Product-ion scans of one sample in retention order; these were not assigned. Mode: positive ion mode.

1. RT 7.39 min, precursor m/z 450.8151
 mass/charge        Abund
      89.060          632
     133.088          518
     149.060          622
     177.115          537
     197.013          622
     215.022          999
     251.079          514
     267.055          358
     277.094          669
     407.057          848
     428.271          419

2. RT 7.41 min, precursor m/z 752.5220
 mass/charge        Abund
     337.104           14
     752.523          999

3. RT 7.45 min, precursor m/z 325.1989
 mass/charge        Abund
     105.032           42
     149.054           41
     179.000           38
     197.012           46
     215.021          110
     269.137           82
     325.199          999

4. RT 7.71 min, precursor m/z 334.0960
 mass/charge        Abund
     105.035          410
     106.034           31
     149.060          999
     150.063          114
     197.012           44
     215.023           67

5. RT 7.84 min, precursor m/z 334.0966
 mass/charge        Abund
     105.034          312
     149.060          999
     150.065           45
     215.022           49

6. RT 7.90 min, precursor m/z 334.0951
 mass/charge        Abund
     105.033          381
     106.035           51
     149.060          999
     150.062           90
     151.067           31
     197.012           30
     215.019           52

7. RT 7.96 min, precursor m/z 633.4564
 mass/charge        Abund
     337.101           51
     633.454          999

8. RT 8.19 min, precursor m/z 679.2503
 mass/charge        Abund
     337.104          493
     338.107           94
     365.137          999
     366.139          227

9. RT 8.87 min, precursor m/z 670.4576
 mass/charge        Abund
     262.253          122
     280.264           88
     298.278           86
     337.103           99
     632.598           54
     650.608          164
     651.608           81
     668.629           58
     670.457          999

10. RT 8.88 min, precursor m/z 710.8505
 mass/charge        Abund
      99.080           40
     117.092           36
     157.120           50
     175.133           48
     184.073          101
     185.079           48
     195.147           36
     233.176           54
     337.105          146
     338.109           50
     365.137          999
     366.136          345
     367.142           50
     563.380           52
     679.471           35
     693.658           45

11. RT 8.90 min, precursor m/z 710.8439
 mass/charge        Abund
      87.046           59
     108.086           73
     115.075           41
     117.092          101
     137.107           56
     157.121           59
     184.075           92
     337.107          222
     365.136          999
     366.139          301
     367.138           60
     389.248           51
     563.373           33
     692.651           48

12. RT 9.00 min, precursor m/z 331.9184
 mass/charge        Abund
     105.034          222
     149.059          999
     150.064          120
     308.898           47

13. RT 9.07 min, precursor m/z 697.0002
 mass/charge        Abund
     117.092          477
     184.073          532
     264.272          458
     337.105          999
     389.247          440
     505.339          513
     561.365          376
     693.454          385

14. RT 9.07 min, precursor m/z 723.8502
 mass/charge        Abund
     117.091          133
     146.981          200
     175.131          114
     184.073          999
     313.201          111
     337.104          247
     365.137          137
     371.246          104
     389.255          173
     409.263          134
     438.282          230
     447.297          175
     467.315          184
     496.328          158
     505.333          149
     542.491          394
     543.491          138
     552.533          260
     553.532          111
     621.427          116
     666.485          502
     667.487          217

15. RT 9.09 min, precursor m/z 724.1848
 mass/charge        Abund
     108.087          229
     117.091          321
     157.104          234
     157.121          243
     175.133          303
     184.074          999
     233.172          377
     337.105          314
     380.246          338
     389.248          532
     447.294          437
     467.307          428
     496.337          428
     505.334          261
     542.491          606
     552.532          282
     563.370          238
     621.425          280
     666.483          629
     667.492          321
     679.462          359
     722.557          488

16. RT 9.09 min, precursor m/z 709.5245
 mass/charge        Abund
      87.044           32
     108.087           68
     117.093           70
     137.105           37
     157.120           31
     166.127           30
     175.131           48
     184.074          220
     186.077           37
     337.104           73
     365.136          999
     366.139          152
     706.486           33

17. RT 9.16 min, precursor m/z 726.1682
 mass/charge        Abund
      99.081           83
     117.093          112
     157.104           91
     175.132          130
     184.075          234
     337.102          117
     380.245          141
     389.254          192
     409.265          113
     409.768           83
     438.291          157
     447.291          107
     467.312          153
     496.331          145
     496.832          102
     542.489          203
     552.531           89
     563.376          112
     666.483          154
     679.464          105
     680.460          117
     726.170          999

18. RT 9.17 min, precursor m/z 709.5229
 mass/charge        Abund
      87.047           50
      99.081           43
     108.086          114
     115.075           46
     117.091          163
     137.108           41
     166.127           50
     175.134          119
     184.073          300
     185.076           53
     233.173           72
     337.102           77
     365.135          999
     366.138          256
     447.294           42
     505.334           50
     621.420           33
     706.155           32
     707.138           33

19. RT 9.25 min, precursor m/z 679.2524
 mass/charge        Abund
     337.105          461
     338.109           83
     365.137          999
     366.140          181

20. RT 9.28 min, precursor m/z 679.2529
 mass/charge        Abund
     337.061           32
     337.105          480
     338.107           85
     365.137          999
     366.140          199

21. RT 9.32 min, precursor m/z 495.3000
 mass/charge        Abund
     336.803           36
     495.300          999

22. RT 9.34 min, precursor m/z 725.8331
 mass/charge        Abund
     117.092           74
     184.072           75
     186.125           75
     331.208           49
     337.106           80
     389.254           73
     409.265           95
     438.286          100
     438.789           55
     447.294          107
     467.312           97
     467.808           49
     496.333           87
     496.838           59
     505.332          125
     525.352           71
     525.851           49
     554.369           44
     563.380           53
     621.419           79
     679.459          117
     725.834          999

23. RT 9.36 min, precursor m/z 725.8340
 mass/charge        Abund
     117.091           62
     157.123           35
     175.133           44
     184.075           57
     186.125           39
     313.199           43
     380.247           67
     389.250           70
     409.265           54
     438.286           70
     438.791           51
     447.295           78
     467.308           88
     467.813           44
     496.334           60
     505.335           62
     525.352           67
     554.375           58
     563.373           54
     621.419           67
     679.461           73
     725.835          999

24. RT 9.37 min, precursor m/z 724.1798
 mass/charge        Abund
     117.091          600
     157.120          388
     175.131          682
     184.073          999
     204.089          419
     233.174          395
     380.247          499
     389.250          529
     409.267          713
     438.290          759
     438.790          696
     447.294          745
     467.313          566
     467.808          404
     496.329          599
     505.335          792
     525.849          539
     552.547          384
     554.370          470
     563.375          535
     621.419          471
     679.460          856

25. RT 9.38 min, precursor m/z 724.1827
 mass/charge        Abund
      99.082          570
     117.091          711
     157.105          383
     175.134          605
     184.074          999
     186.125          524
     233.174          345
     380.248          379
     389.252          381
     409.268          576
     438.289          486
     447.293          676
     467.310          515
     467.816          350
     496.334          521
     505.339          441
     525.353          545
     554.370          343
     563.373          384
     621.422          463
     679.460          560
     722.555          373

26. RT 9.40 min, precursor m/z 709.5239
 mass/charge        Abund
      87.044           72
      99.080           72
     108.087          103
     115.075           58
     117.092          299
     157.123          111
     166.128          110
     175.134          189
     184.073          470
     185.076           81
     186.125           62
     195.151           54
     233.173          112
     280.264           76
     337.107           77
     365.138          999
     366.139          207
     505.336           52
     563.372           66
     621.419           62
     679.466           71
     694.634           84

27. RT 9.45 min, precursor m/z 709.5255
 mass/charge        Abund
      87.044           63
      99.081           59
     108.086          196
     115.076           97
     117.091          196
     137.106           74
     157.123          118
     166.129           61
     175.133          189
     184.073          616
     185.076          104
     233.175          134
     262.251           66
     280.266           74
     291.216           59
     365.136          999
     366.141          256
     389.254           97
     505.334           71
     563.377           81
     621.422           62
     694.630           93

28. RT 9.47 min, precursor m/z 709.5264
 mass/charge        Abund
      87.044           77
      99.082           87
     108.086          229
     115.075          136
     117.091          270
     137.107          154
     157.123          104
     166.128          125
     175.134          170
     184.074          695
     185.076           92
     233.174           80
     262.255           97
     280.266           76
     337.105           74
     365.135          999
     366.140          182
     389.246           82
     505.338           86
     563.377           72
     679.459           74
     694.638           72

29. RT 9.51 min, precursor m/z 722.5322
 mass/charge        Abund
     117.092          604
     157.104          335
     175.132          390
     184.074          999
     233.172          350
     313.197          355
     351.229          340
     380.251          467
     389.250          582
     409.267          846
     409.767          326
     438.288          841
     438.791          464
     447.293          723
     467.312          671
     467.812          381
     496.326          540
     496.831          516
     505.332          760
     563.379          551
     621.421          532
     679.456          518

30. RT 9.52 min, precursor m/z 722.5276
 mass/charge        Abund
     117.092          777
     175.134          566
     184.072          999
     186.123          439
     313.197          389
     380.247          658
     380.747          293
     389.251          469
     409.268          557
     438.289          929
     438.794          412
     447.292          591
     467.311          783
     467.811          617
     496.329          411
     496.830          418
     505.334          482
     525.354          558
     525.856          284
     554.371          348
     621.420          526
     679.459          524

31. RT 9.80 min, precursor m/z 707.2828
 mass/charge        Abund
      87.044           42
      99.081           47
     108.086           48
     115.076           59
     117.092          128
     157.123           39
     175.133           72
     184.074          999
     185.077           58
     233.173           47
     337.108           32
     365.136          800
     366.140          166

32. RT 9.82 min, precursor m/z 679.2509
 mass/charge        Abund
     337.105          473
     338.109           76
     365.137          999
     366.139          211

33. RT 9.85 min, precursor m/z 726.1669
 mass/charge        Abund
      99.081           75
     108.087           59
     117.091           92
     157.123           61
     175.133          110
     371.238           52
     380.248           83
     389.250           77
     409.270          113
     438.289           84
     438.795           61
     447.289          109
     467.307           99
     467.813           94
     496.333           71
     505.338           62
     525.359           58
     554.370           85
     563.380           78
     621.414           71
     679.463           93
     726.168          999

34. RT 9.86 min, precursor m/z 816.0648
 mass/charge        Abund
     117.091           29
     157.105           22
     175.132           49
     184.075          137
     186.124           41
     215.142           34
     244.171           34
     337.100           56
     389.248           34
     447.292           44
     505.333           47
     563.380           57
     621.418           61
     622.424           21
     679.460           49
     680.478           24
     737.502           54
     738.510           25
     740.559           21
     795.544           44
     814.555           87
     816.063          999

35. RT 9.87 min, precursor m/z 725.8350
 mass/charge        Abund
      87.044           39
     117.092          107
     157.121           36
     175.133           88
     186.124           41
     233.174           56
     380.246           54
     389.249           45
     409.270          109
     438.290           57
     438.790           35
     447.292           83
     467.309           77
     467.814           37
     496.334           52
     505.341           60
     525.348           33
     563.377           71
     583.394           32
     621.421           42
     679.465           65
     725.835          999

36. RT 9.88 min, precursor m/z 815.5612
 mass/charge        Abund
      99.082           32
     117.091           51
     157.103           36
     157.122           28
     175.134           32
     184.074           92
     186.126           56
     233.170           30
     337.107           26
     389.251           75
     390.252           20
     447.289           61
     505.337           55
     563.372           43
     621.419           69
     622.420           28
     679.457           63
     680.460           25
     737.490           22
     738.518           20
     795.550           39
     815.562          999

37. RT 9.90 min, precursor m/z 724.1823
 mass/charge        Abund
      87.044          551
      99.081          397
     115.077          330
     117.091          999
     157.123          905
     175.133          571
     184.074          364
     233.176          555
     331.207          506
     380.245          643
     389.249          645
     409.265          362
     409.773          410
     438.290          649
     447.295          638
     467.310          768
     496.327          508
     505.336          330
     525.351          530
     563.379          524
     621.413          536
     679.465          573

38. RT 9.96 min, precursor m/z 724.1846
 mass/charge        Abund
      87.046          283
      99.080          479
     115.076          387
     117.092          999
     137.107          175
     157.122          410
     175.134          719
     184.074          207
     186.121          250
     233.178          253
     380.250          232
     409.263          297
     438.293          544
     447.289          205
     467.310          240
     467.812          256
     496.326          294
     505.332          338
     525.353          285
     563.378          288
     621.414          237
     722.557          239

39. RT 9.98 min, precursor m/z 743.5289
 mass/charge        Abund
     115.074          531
     117.092          804
     157.102          384
     175.132          528
     186.126          342
     215.146          344
     233.174          309
     380.246          488
     389.249          597
     409.264          797
     409.767          364
     447.294          681
     467.311          999
     467.810          466
     496.332          555
     505.332          462
     525.354          666
     525.854          351
     563.372          639
     621.416          333
     679.455          369
     737.500          779

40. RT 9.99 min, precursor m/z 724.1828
 mass/charge        Abund
      87.046          381
     108.087          178
     115.076          668
     117.092          999
     137.107          263
     157.121          326
     175.132          691
     233.175          539
     291.212          190
     351.226          320
     380.245          279
     389.257          349
     409.276          227
     438.283          328
     438.797          219
     447.292          271
     467.311          263
     467.807          203
     496.324          285
     505.330          380
     525.357          211
     621.419          367

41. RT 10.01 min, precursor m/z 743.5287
 mass/charge        Abund
      99.081          396
     117.092          727
     157.123          481
     175.133          411
     233.176          417
     371.243          394
     380.246          403
     380.747          470
     389.249          745
     409.268          809
     438.289          770
     447.298          708
     467.309          999
     467.806          444
     496.334          495
     505.336          448
     506.340          401
     525.355          506
     563.380          483
     621.418          539
     679.464          644
     737.504          594

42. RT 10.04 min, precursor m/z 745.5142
 mass/charge        Abund
     117.092          107
     186.124           84
     233.178           70
     380.243           94
     389.250           77
     409.270          142
     438.290          112
     438.792           86
     447.299          145
     467.308           98
     496.331          126
     505.333           78
     525.353           97
     525.854          117
     554.371           73
     563.375           81
     583.406           76
     621.419           93
     679.461          107
     737.504          132
     738.506           75
     745.518          999

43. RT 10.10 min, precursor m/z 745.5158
 mass/charge        Abund
     117.092           72
     157.103           86
     157.121           65
     175.133           77
     186.123           63
     380.244           93
     389.252          130
     409.267          125
     409.772           65
     438.288          138
     447.297          109
     467.312          129
     467.809           96
     496.331          156
     505.337           94
     525.354          164
     554.375           72
     563.378           70
     621.424           84
     679.466          110
     737.502          116
     745.515          999

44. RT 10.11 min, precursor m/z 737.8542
 mass/charge        Abund
      99.081          382
     115.075          378
     117.092          999
     157.122          458
     175.134          665
     186.124          352
     233.176          350
     380.249          531
     389.251          712
     409.267          669
     438.289          776
     438.789          372
     447.291          763
     467.305          752
     496.330          585
     505.334          572
     525.353          539
     525.847          347
     554.370          469
     563.373          499
     621.422          538
     679.461          541

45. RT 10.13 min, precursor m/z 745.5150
 mass/charge        Abund
     117.091          104
     175.132           73
     186.125           93
     351.229           84
     380.245           95
     389.251           78
     409.267          172
     409.768           69
     438.286          141
     447.294          100
     467.313          149
     467.810           63
     496.332          110
     496.835           76
     505.333           92
     525.355          127
     554.376           73
     563.377           73
     621.424          115
     679.460           81
     737.504          127
     745.516          999

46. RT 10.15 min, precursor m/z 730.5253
 mass/charge        Abund
      87.045          351
      99.081          325
     108.086          791
     115.075          437
     117.091          999
     137.108          347
     157.123          534
     166.127          428
     175.133          774
     176.138          206
     186.125          243
     195.148          200
     215.164          171
     233.175          522
     244.169          170
     291.219          187
     389.250          191
     447.295          234
     505.337          447
     563.378          281
     621.420          192
     679.463          215

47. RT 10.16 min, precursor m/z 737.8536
 mass/charge        Abund
     115.075          396
     117.091          999
     157.122          472
     175.133          911
     186.125          365
     233.174          390
     351.224          501
     380.248          433
     389.253          809
     409.268          828
     409.768          526
     438.289          940
     447.294          824
     467.311          804
     496.331          773
     505.334          730
     525.351          380
     554.372          414
     554.872          342
     563.377          638
     621.418          479
     679.460          669

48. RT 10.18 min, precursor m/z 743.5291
 mass/charge        Abund
     117.091          686
     157.122          399
     175.133          441
     186.125          437
     380.246          739
     389.250          584
     409.269          779
     409.767          368
     438.289          999
     438.792          437
     447.293          757
     467.309          612
     467.813          522
     496.332          598
     496.831          414
     505.335          715
     525.354          558
     563.370          445
     583.398          380
     621.420          584
     679.461          512
     737.508          534

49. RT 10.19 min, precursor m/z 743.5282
 mass/charge        Abund
      99.081          335
     117.091          424
     157.103          413
     157.122          329
     175.134          476
     313.201          318
     380.248          521
     389.253          601
     409.269          537
     438.287          999
     438.792          404
     447.292          659
     467.311          667
     467.809          336
     496.333          775
     496.834          514
     505.333          572
     525.352          474
     563.378          553
     621.419          598
     679.463          634
     737.506          635

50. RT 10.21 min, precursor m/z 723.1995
 mass/charge        Abund
      79.065           72
      87.045          340
      97.063           80
      99.081          364
     108.084          246
     115.076          207
     117.091          999
     118.095           71
     137.104           73
     157.123          202
     158.123           83
     166.131          105
     175.134          741
     233.175          286
     291.211           58
     448.308           65
     467.312           70
     706.646           82
     707.635           55

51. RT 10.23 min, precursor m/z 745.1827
 mass/charge        Abund
     117.091           85
     175.133           66
     186.125           61
     351.225           51
     380.245           60
     389.252           69
     409.270           61
     409.770           48
     438.291          109
     447.293           74
     467.310          129
     467.811           45
     496.333           88
     496.830           57
     505.334           80
     525.352           66
     554.376           56
     563.378           56
     621.418           61
     679.459           71
     737.506           82
     745.181          999

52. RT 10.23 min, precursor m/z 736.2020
 mass/charge        Abund
      99.081          437
     117.090          706
     175.132          864
     186.125          446
     233.174          440
     380.245          497
     389.253          561
     409.268          617
     409.770          404
     438.288          802
     438.791          519
     447.293          999
     467.312          863
     467.810          475
     496.336          699
     496.833          595
     505.336          840
     525.353          578
     554.376          535
     563.375          671
     621.420          513
     679.463          593

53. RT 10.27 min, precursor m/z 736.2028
 mass/charge        Abund
     117.090          938
     157.121          398
     175.133          767
     186.125          639
     233.175          488
     380.247          657
     389.251          612
     409.268          999
     438.287          842
     438.793          391
     447.293          959
     467.313          689
     467.812          463
     496.326          665
     496.834          413
     505.335          790
     525.352          562
     554.372          540
     554.873          372
     563.379          651
     621.414          686
     679.459          436

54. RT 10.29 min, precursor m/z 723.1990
 mass/charge        Abund
      79.067           81
      87.045          229
      97.063           85
      99.081          331
     101.096           98
     108.087          151
     115.075          243
     117.091          999
     118.096           55
     126.065           51
     157.122          274
     159.136           74
     173.119           60
     175.133          611
     176.139           98
     231.165           53
     233.174          253
     291.216           61
     309.230           62
     349.257           51
     425.314           89
     706.634           65

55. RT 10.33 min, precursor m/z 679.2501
 mass/charge        Abund
     262.253           47
     280.265           51
     298.271           45
     337.105          482
     338.107          101
     365.136          999
     366.138          223
     664.628           48

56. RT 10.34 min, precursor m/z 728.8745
 mass/charge        Abund
      87.044          377
      99.081          398
     108.086          891
     115.076          536
     117.092          854
     137.107          596
     157.123          752
     166.128          501
     175.133          999
     177.118          121
     186.124          159
     195.150          139
     233.174          542
     331.210          114
     371.240          124
     389.254          214
     447.295          274
     505.337          302
     563.374          256
     621.422          250
     622.419          132
     679.462          211

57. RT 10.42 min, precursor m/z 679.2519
 mass/charge        Abund
     262.254           96
     280.262           84
     298.272           44
     337.105          508
     338.107           78
     365.136          999
     366.139          181
     367.143           32
     384.381           34
     646.610           42
     664.623          160
     665.624           49

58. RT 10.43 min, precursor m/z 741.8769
 mass/charge        Abund
     117.091          998
     157.103          628
     175.133          741
     186.124          576
     313.198          515
     380.243          520
     389.250          576
     409.267          859
     438.288          999
     438.793          719
     447.292          988
     467.309          953
     467.813          599
     496.331          938
     496.834          510
     505.332          841
     525.354          665
     554.374          646
     563.376          713
     621.416          673
     679.461          534
     737.505          754

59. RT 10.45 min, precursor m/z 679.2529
 mass/charge        Abund
     262.255           82
     280.266           91
     298.273           47
     337.105          478
     338.107          107
     365.136          999
     366.139          212
     664.622          106

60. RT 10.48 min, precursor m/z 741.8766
 mass/charge        Abund
     117.092          786
     157.103          594
     175.133          694
     186.125          714
     233.175          660
     380.246          679
     389.251          610
     409.268          999
     409.772          631
     438.288          856
     438.791          709
     447.292          932
     467.311          791
     467.811          534
     496.330          894
     497.333          477
     505.337          795
     525.355          725
     563.379          734
     621.420          636
     679.464          902
     737.504          734

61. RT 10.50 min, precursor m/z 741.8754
 mass/charge        Abund
     115.077          383
     117.092          999
     175.133          507
     186.123          480
     233.174          456
     351.226          420
     380.244          543
     389.254          639
     409.268          957
     409.770          400
     438.288          790
     447.296          803
     467.310          993
     467.807          641
     496.331          858
     496.834          507
     505.335          665
     525.352          502
     563.378          623
     621.419          607
     679.462          732
     737.500          623

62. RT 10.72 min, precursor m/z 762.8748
 mass/charge        Abund
      99.081          548
     117.091          868
     157.105          612
     174.072          562
     175.132          590
     186.124          892
     380.244          707
     389.251          538
     409.269          713
     438.290          765
     447.290          801
     467.311          967
     467.811          610
     496.334          999
     505.335          709
     525.352          558
     554.378          542
     563.376          622
     583.391          687
     621.420          588
     737.501          709
     738.502          471

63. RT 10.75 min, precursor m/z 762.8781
 mass/charge        Abund
      99.080          429
     117.092          772
     175.133          799
     186.122          770
     233.174          525
     380.244          595
     389.253          999
     409.262          705
     409.769          538
     438.289          913
     438.787          489
     447.291          712
     467.312          801
     496.328          927
     505.332          702
     525.356          457
     554.379          512
     563.378          684
     583.397          526
     621.416          653
     679.459          726
     737.503          892

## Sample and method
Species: Homo sapiens
MS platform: maXis
Preparation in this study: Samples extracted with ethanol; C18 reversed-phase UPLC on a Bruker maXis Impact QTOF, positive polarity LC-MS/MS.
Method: C18 RP-UPLC maXis Impact positive mode
Material: feces
Clinical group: healthy late preterm infant
